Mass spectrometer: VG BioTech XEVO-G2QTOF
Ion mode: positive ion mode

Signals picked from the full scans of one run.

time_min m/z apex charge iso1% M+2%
5.11 313.598 3.6e2 - - -
5.11 315.604 4.6e2 - - -
5.11 90.507 4.2e2 - - -
5.11 301.139 6.7e2 - - -
5.11 327.593 5.1e2 - - -
5.11 645.729 4.8e2 2 58 -
5.11 513.207 3.6e2 - - -
5.12 496.211 7.0e2 - - -
5.12 617.261 6.2e2 - - -
5.12 591.288 4.6e2 - - -
5.12 207.067 4.3e2 - - -
5.12 506.140 3.8e2 - - -
5.12 156.966 4.5e2 - - -
5.12 338.103 6.7e2 1 35 -
5.12 164.072 3.4e2 - - -
5.12 313.605 4.1e2 - - -
5.12 111.522 4.4e2 - - -
5.12 110.522 3.7e2 - - -
5.13 337.101 7.0e2 - - -
5.13 636.274 6.9e2 1 27 -
5.13 674.203 3.6e2 - - -
5.13 576.301 5.1e2 - - -
5.13 159.964 3.6e2 - - -
5.13 512.209 5.5e2 - - -
5.14 452.211 4.5e2 - - -
5.14 673.193 5.0e2 - - -
5.14 182.084 3.4e2 - - -
5.14 619.215 4.5e2 - - -
5.15 512.203 6.7e2 - - -
5.15 336.594 3.4e2 - - -
5.15 636.283 3.6e2 - - -
5.16 171.151 4.0e2 - - -
5.16 199.989 5.0e2 - - -
5.17 337.105 5.6e2 - - -
5.17 89.507 6.6e2 - - -
5.17 158.003 5.7e2 - - -
5.17 601.263 5.4e2 - - -
5.18 337.108 7.8e2 - - -
5.18 488.135 3.9e2 1 38 -
5.18 287.141 3.6e2 - - -
5.18 130.009 3.4e2 - - -
5.18 110.521 3.7e2 - - -
5.19 573.267 5.0e2 - - -
5.20 191.142 4.6e2 - - -
5.20 98.512 3.9e2 - - -
5.20 159.963 3.7e2 - - -
5.23 154.991 8.1e2 - - -
5.23 156.967 4.2e2 - - -
5.23 663.274 4.4e2 - - -
5.24 171.150 4.8e2 - - -
5.24 90.506 4.0e2 - - -
5.24 111.522 3.6e2 - - -
5.25 96.962 4.1e2 - - -
5.25 130.009 3.4e2 - - -
5.27 116.071 5.5e2 - - -
5.27 90.507 3.6e2 - - -
5.27 665.280 4.2e2 - - -
5.27 89.507 7.9e2 - - -
5.28 543.200 4.4e2 - - -
5.28 207.064 4.0e2 - - -
5.28 171.994 6.1e2 - - -
5.29 209.155 4.5e2 - - -
5.29 89.503 4.0e2 - - -
5.29 543.210 7.0e2 - - -
5.29 184.988 5.5e2 - - -
5.30 113.018 4.0e2 - - -
5.31 184.986 4.1e2 - - -
5.31 89.507 8.0e2 - - -
5.31 199.990 6.9e2 - - -
5.31 116.072 4.8e2 - - -
5.31 156.968 4.6e2 - - -
5.33 199.987 4.8e2 - - -
5.33 159.965 4.1e2 - - -
5.33 111.985 3.9e2 - - -
5.34 89.508 5.3e2 - - -
5.34 96.962 5.0e2 - - -
5.34 98.514 3.8e2 - - -
5.34 171.994 7.0e2 - - -
5.35 543.197 5.7e2 - - -
5.35 89.505 5.0e2 - - -
5.35 90.506 4.9e2 - - -
5.36 543.208 6.0e2 - - -
5.36 199.988 5.8e2 - - -
5.36 207.066 4.0e2 - - -
5.36 113.965 5.8e2 - - -
5.36 182.962 3.4e2 - - -
5.37 111.523 6.4e2 - - -
5.37 89.502 4.2e2 - - -
5.38 89.507 7.9e2 - - -
5.38 111.985 4.6e2 - - -
5.39 191.146 4.5e2 - - -
5.40 90.509 4.1e2 - - -
5.40 154.991 6.3e2 - - -
5.40 184.987 5.7e2 - - -
5.41 110.523 4.2e2 - - -
5.41 158.004 5.4e2 - - -
5.41 111.519 4.9e2 - - -
5.41 543.212 3.8e2 - - -
5.42 91.505 3.6e2 - - -
5.42 543.207 7.4e2 - - -
5.42 98.513 3.6e2 - - -
5.42 679.299 4.6e2 - - -
5.43 184.990 3.4e2 - - -
5.44 159.964 4.2e2 - - -
5.44 171.150 3.5e2 - - -
5.45 130.008 3.6e2 - - -
5.45 543.203 5.6e2 - - -
5.46 90.506 5.1e2 - - -
5.46 189.091 5.2e2 - - -
5.46 207.099 4.5e2 - - -
5.47 693.279 4.4e2 - - -
5.47 363.109 3.6e2 - - -
5.48 133.102 6.2e2 - - -
5.48 189.093 5.2e2 - - -
5.48 693.276 4.4e2 - - -
5.48 163.113 5.9e2 - - -
5.48 544.210 3.5e2 - - -
5.48 207.104 3.4e2 - - -
5.48 116.072 7.3e2 - - -
5.48 366.039 4.2e2 - - -
5.48 421.188 4.4e2 - - -
5.49 171.149 3.6e2 - - -
5.51 137.989 4.8e2 - - -
5.51 110.524 4.1e2 - - -
5.52 525.206 4.7e2 - - -
5.52 159.964 3.7e2 - - -
5.52 133.103 3.6e2 - - -
5.53 156.967 5.7e2 - - -
5.54 111.523 4.3e2 - - -
5.55 111.521 4.9e2 - - -
5.56 199.988 5.4e2 - - -
5.56 182.964 3.4e2 - - -
5.56 111.986 3.6e2 - - -
5.57 182.961 3.7e2 - - -
5.57 159.966 4.3e2 - - -
5.57 191.143 3.6e2 - - -
5.57 110.523 3.8e2 - - -
5.57 169.979 7.8e2 - - -
5.58 102.130 3.5e2 - - -
5.58 111.522 5.3e2 - - -
5.58 171.151 3.7e2 - - -
5.59 649.286 4.8e2 - - -
5.59 90.507 6.2e2 - - -
5.59 650.293 3.4e2 - - -
5.60 649.294 4.3e2 - - -
5.61 98.513 3.8e2 - - -
5.61 182.987 7.8e2 - - -
5.61 156.968 4.3e2 - - -
5.61 137.989 4.2e2 - - -
5.61 158.003 5.6e2 - - -
5.61 171.150 4.2e2 - - -
5.61 109.024 3.5e2 - - -
5.62 159.964 5.1e2 - - -
5.62 184.986 6.3e2 - - -
5.62 110.523 3.6e2 - - -
5.63 199.988 5.8e2 - - -
5.63 158.006 4.8e2 - - -
5.63 111.985 4.0e2 - - -
5.65 159.968 3.6e2 - - -
5.65 96.961 4.1e2 - - -
5.65 139.989 5.8e2 - - -
5.66 96.963 4.0e2 - - -
5.67 179.107 5.6e2 - - -
5.67 649.291 4.9e2 - - -
5.68 633.297 8.0e2 1 43 -
5.68 663.269 6.3e2 1 54 -
5.68 649.282 5.0e2 1 51 -
5.68 631.281 4.7e2 - - -
5.68 601.268 3.9e2 - - -
5.69 158.004 5.5e2 - - -
5.69 587.286 3.6e2 - - -
5.69 182.962 3.5e2 - - -
5.69 647.243 3.4e2 - - -
5.69 113.963 6.0e2 - - -
5.69 171.152 3.4e2 - - -
5.69 98.513 3.4e2 - - -
5.70 631.271 4.3e2 - - -
5.71 110.520 3.5e2 - - -
5.74 169.978 8.2e2 - - -
5.74 158.004 7.0e2 - - -
5.75 171.994 6.0e2 - - -
5.76 139.989 4.9e2 - - -
5.76 111.520 4.1e2 - - -
5.76 171.997 3.9e2 - - -
5.76 111.986 3.7e2 - - -
5.77 154.991 7.1e2 - - -
5.77 199.987 6.0e2 - - -
5.78 110.522 4.4e2 - - -
5.78 90.508 3.4e2 - - -
5.81 159.964 4.7e2 - - -
5.82 137.991 3.6e2 - - -
5.82 137.989 3.7e2 - - -
5.83 89.505 5.6e2 - - -
5.83 616.247 4.0e2 - - -
5.83 147.973 3.6e2 - - -
5.83 169.979 7.9e2 - - -
5.83 139.989 5.4e2 - - -
5.83 171.151 4.1e2 - - -
5.83 284.116 3.4e2 - - -
5.84 98.513 4.5e2 - - -
5.84 96.962 3.8e2 - - -
5.84 285.124 4.9e2 - - -
5.85 110.522 6.5e2 - - -
5.85 111.523 5.3e2 - - -
5.86 113.964 6.0e2 - - -
5.86 90.507 5.0e2 - - -
5.86 279.095 3.8e2 - - -
5.86 111.985 3.8e2 - - -
5.87 199.989 6.5e2 - - -
5.87 158.003 5.0e2 - - -
5.88 96.963 4.6e2 - - -
5.88 112.521 3.8e2 - - -
5.89 199.987 4.6e2 - - -
5.89 158.004 3.5e2 - - -
5.89 171.994 7.8e2 - - -
5.89 171.147 3.6e2 - - -
5.90 111.983 3.8e2 - - -
5.90 241.888 3.4e2 - - -
5.90 111.522 7.6e2 - - -
5.91 184.987 6.3e2 - - -
5.91 141.983 3.7e2 - - -
5.91 111.521 4.1e2 - - -
5.91 98.513 3.5e2 - - -
5.91 156.967 4.3e2 - - -
5.92 199.990 5.3e2 - - -
5.92 158.003 5.0e2 - - -
5.92 139.987 4.3e2 - - -
5.92 184.982 4.3e2 - - -
5.93 110.523 4.2e2 - - -
5.93 89.508 8.0e2 - - -
5.93 113.966 5.2e2 - - -
5.93 96.962 4.2e2 - - -
5.94 111.986 3.4e2 - - -
5.94 139.989 5.7e2 - - -
5.97 89.507 8.2e2 - - -
5.98 89.509 6.4e2 - - -
5.98 241.886 4.0e2 1 20 -
5.98 186.983 3.7e2 - - -
6.00 645.298 4.9e2 1 40 -
6.00 90.506 6.1e2 - - -
6.00 98.514 4.7e2 - - -
6.00 184.988 7.0e2 - - -
6.01 158.003 5.2e2 - - -
6.01 645.292 5.2e2 - - -
6.01 171.150 3.7e2 - - -
6.01 159.964 4.7e2 1 15 -
6.01 137.991 4.4e2 - - -
6.02 111.517 3.7e2 - - -
6.03 90.509 4.3e2 - - -
6.04 156.969 3.9e2 - - -
6.04 111.985 3.5e2 - - -
6.04 96.962 4.6e2 - - -
6.05 156.967 4.7e2 - - -
6.05 90.506 8.0e2 - - -
6.05 137.989 5.3e2 - - -
6.06 159.965 4.9e2 - - -
6.06 199.989 5.5e2 - - -
6.06 90.501 3.5e2 - - -
6.07 111.522 6.4e2 - - -
6.07 241.886 3.6e2 - - -
6.07 96.963 5.5e2 - - -
6.07 116.071 4.1e2 - - -
6.08 139.990 4.6e2 - - -
6.08 116.073 4.2e2 - - -
6.09 98.513 3.6e2 - - -
6.09 156.970 4.4e2 - - -
6.10 113.018 3.7e2 - - -
6.10 141.984 4.3e2 - - -
6.11 110.522 3.9e2 - - -
6.11 90.509 4.2e2 - - -
6.11 113.965 6.8e2 - - -
6.12 171.151 4.5e2 - - -
6.12 111.986 5.0e2 - - -
6.12 184.987 8.0e2 - - -
6.13 171.994 6.9e2 - - -
6.13 241.886 3.6e2 - - -
6.14 112.520 3.9e2 - - -
6.14 102.129 4.0e2 - - -
6.14 110.523 4.0e2 - - -
6.15 182.962 3.9e2 - - -
6.16 159.961 3.4e2 - - -
6.16 90.507 7.1e2 - - -
6.17 199.989 5.9e2 - - -
6.17 159.964 3.5e2 - - -
6.18 141.985 4.3e2 - - -
6.18 91.505 3.5e2 - - -
6.19 186.983 3.7e2 - - -
6.21 98.512 4.8e2 - - -
6.21 130.010 3.5e2 - - -
6.21 113.017 3.9e2 - - -
6.22 90.510 3.7e2 - - -
6.23 137.989 3.8e2 - - -
6.23 113.963 5.1e2 - - -
6.24 116.071 4.9e2 - - -
6.26 171.994 7.1e2 - - -
6.26 116.074 4.5e2 - - -
6.26 113.018 5.4e2 - - -
6.26 159.965 5.0e2 - - -
6.27 226.181 6.8e2 - - -
6.27 171.149 3.6e2 - - -
6.27 90.510 3.7e2 - - -
6.28 156.967 4.7e2 - - -
6.30 159.963 3.6e2 - - -
6.30 112.522 4.5e2 - - -
6.30 98.513 3.4e2 - - -
6.30 111.983 3.5e2 - - -
6.32 171.150 3.4e2 - - -
6.33 186.982 4.0e2 - - -
6.33 91.504 3.4e2 - - -
6.33 112.521 3.6e2 1 16 -
6.34 199.990 4.4e2 - - -
6.34 110.521 4.0e2 - - -
6.34 171.150 5.1e2 - - -
6.34 182.962 3.8e2 - - -
6.35 113.018 4.2e2 - - -
6.35 90.507 6.3e2 - - -
6.36 141.985 4.0e2 - - -
6.36 158.003 5.1e2 - - -
6.36 96.961 4.2e2 - - -
6.37 159.965 4.8e2 - - -
6.38 90.510 5.1e2 - - -
6.38 159.962 3.6e2 - - -
6.40 98.512 3.9e2 - - -
6.40 159.965 4.8e2 - - -
6.41 110.522 4.3e2 - - -
6.41 159.962 3.7e2 - - -
6.42 199.985 3.8e2 - - -
6.42 90.509 6.9e2 - - -
6.42 111.986 3.7e2 - - -
6.42 154.988 4.3e2 - - -
6.43 156.968 5.1e2 - - -
6.43 112.519 5.1e2 - - -
6.43 116.071 5.3e2 - - -
6.43 112.521 5.6e2 - - -
6.45 116.071 6.0e2 - - -
6.45 110.522 4.7e2 - - -
6.46 102.129 3.6e2 - - -
6.46 186.981 3.8e2 - - -
6.47 159.965 4.4e2 - - -
6.47 90.503 5.4e2 - - -
6.47 96.963 4.3e2 - - -
6.49 186.983 4.7e2 - - -
6.50 158.004 4.4e2 - - -
6.50 156.968 3.5e2 - - -
6.51 111.523 4.9e2 - - -
6.51 113.018 4.4e2 - - -
6.52 186.982 4.2e2 - - -
6.52 96.963 3.7e2 - - -
6.52 110.523 4.9e2 - - -
6.52 116.071 5.1e2 - - -
6.53 241.885 3.4e2 - - -
6.54 90.510 4.2e2 - - -
6.54 223.992 3.4e2 - - -
6.55 116.072 6.1e2 - - -
6.55 156.965 4.6e2 - - -
6.56 91.505 4.0e2 - - -
6.56 186.981 4.3e2 - - -
6.56 199.989 6.5e2 - - -
6.57 171.994 6.5e2 - - -
6.57 171.149 3.8e2 - - -
6.58 130.010 4.8e2 - - -
6.58 156.968 4.1e2 - - -
6.58 90.509 4.3e2 - - -
6.59 102.129 3.7e2 - - -
6.59 158.004 5.3e2 - - -
6.59 113.018 4.3e2 - - -
6.60 111.522 7.1e2 - - -
6.61 182.965 3.5e2 - - -
6.61 186.983 5.0e2 1 13 -
6.61 171.148 4.0e2 - - -
6.62 90.509 4.8e2 - - -
6.62 113.018 5.2e2 - - -
6.62 110.522 4.8e2 - - -
6.62 199.989 6.6e2 - - -
6.63 141.985 4.7e2 - - -
6.63 156.967 3.9e2 - - -
6.63 154.991 6.6e2 - - -
6.64 137.988 5.2e2 - - -
6.64 96.962 5.0e2 - - -
6.64 90.501 5.0e2 - - -
6.64 112.520 4.6e2 - - -
6.65 171.994 6.0e2 - - -
6.65 159.963 4.6e2 - - -
6.66 241.883 3.5e2 - - -
6.67 141.983 3.4e2 - - -
6.67 98.513 3.9e2 - - -
6.69 174.958 4.0e2 - - -
6.69 110.522 4.0e2 - - -
6.69 199.991 3.3e2 - - -
6.69 199.986 5.5e2 - - -
6.70 171.151 4.3e2 - - -
6.70 91.504 4.1e2 - - -
6.71 110.522 4.0e2 - - -
6.71 159.963 3.4e2 - - -
6.71 227.124 3.5e2 - - -
6.72 186.984 4.2e2 - - -
6.72 174.961 3.7e2 - - -
6.73 111.518 4.3e2 - - -
6.73 186.979 3.7e2 - - -
6.74 113.018 4.7e2 - - -
